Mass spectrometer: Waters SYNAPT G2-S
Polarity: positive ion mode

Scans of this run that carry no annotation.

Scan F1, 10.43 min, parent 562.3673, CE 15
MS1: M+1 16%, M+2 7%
180.958, 40
224.027, 31
224.036, 35
225.879, 31
293.060, 69
321.241, 44
410.915, 37
411.118, 100
419.937, 29
432.928, 40
446.320, 67
487.040, 35
537.843, 31
546.880, 63

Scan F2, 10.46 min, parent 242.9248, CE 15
100.104, 15
143.075, 22
159.066, 22
172.116, 20
175.097, 24
189.017, 17
190.826, 20
194.085, 13
199.130, 18
204.122, 11
216.127, 100
218.762, 30
240.217, 11

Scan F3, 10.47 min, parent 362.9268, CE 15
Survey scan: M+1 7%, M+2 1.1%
135.123, 100
153.017, 23
184.889, 28
197.786, 27
222.906, 53
224.024, 21
225.031, 22
244.161, 57
335.051, 22
337.123, 19

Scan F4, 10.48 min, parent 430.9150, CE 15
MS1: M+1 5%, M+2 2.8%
120.005, 30
144.924, 56
158.962, 100
159.944, 32
160.971, 64
184.889, 100
190.008, 50
285.094, 40
295.047, 30
341.126, 32
397.663, 58
407.660, 30
427.225, 46

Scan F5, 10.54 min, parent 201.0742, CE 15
129.072, 61
144.082, 61
146.097, 100
162.074, 88
163.098, 42
174.106, 58
184.088, 48

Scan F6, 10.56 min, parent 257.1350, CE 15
105.072, 36
118.065, 67
131.049, 45
156.078, 57
174.129, 69
174.989, 67
184.077, 62
192.066, 45
214.121, 76
215.118, 45
215.793, 55
217.143, 71
228.175, 48
229.056, 100
239.162, 55
257.137, 64

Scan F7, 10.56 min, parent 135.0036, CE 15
106.068, 100
109.077, 49
121.086, 43
122.085, 64

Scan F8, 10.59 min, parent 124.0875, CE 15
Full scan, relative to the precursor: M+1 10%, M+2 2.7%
120.934, 73
124.087, 100

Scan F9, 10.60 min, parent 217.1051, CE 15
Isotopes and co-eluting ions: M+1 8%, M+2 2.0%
107.059, 36
109.075, 38
110.085, 40
116.053, 100
128.063, 26
131.074, 57
150.121, 32
156.081, 45
163.859, 43
175.098, 38
189.050, 28
191.101, 49
200.116, 43
217.109, 62

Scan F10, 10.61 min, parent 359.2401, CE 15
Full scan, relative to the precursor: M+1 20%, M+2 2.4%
156.021, 4
175.061, 2
180.955, 4
216.191, 5
224.028, 6
227.036, 4
227.050, 4
246.961, 10
249.085, 5
280.965, 3
283.003, 2
304.031, 3
359.239, 100

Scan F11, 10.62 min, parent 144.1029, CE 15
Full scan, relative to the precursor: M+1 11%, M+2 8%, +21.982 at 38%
106.064, 20
117.055, 12
130.069, 24
144.104, 100

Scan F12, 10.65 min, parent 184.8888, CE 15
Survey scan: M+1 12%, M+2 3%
105.979, 67
156.083, 96
157.047, 100
172.123, 100
173.826, 62
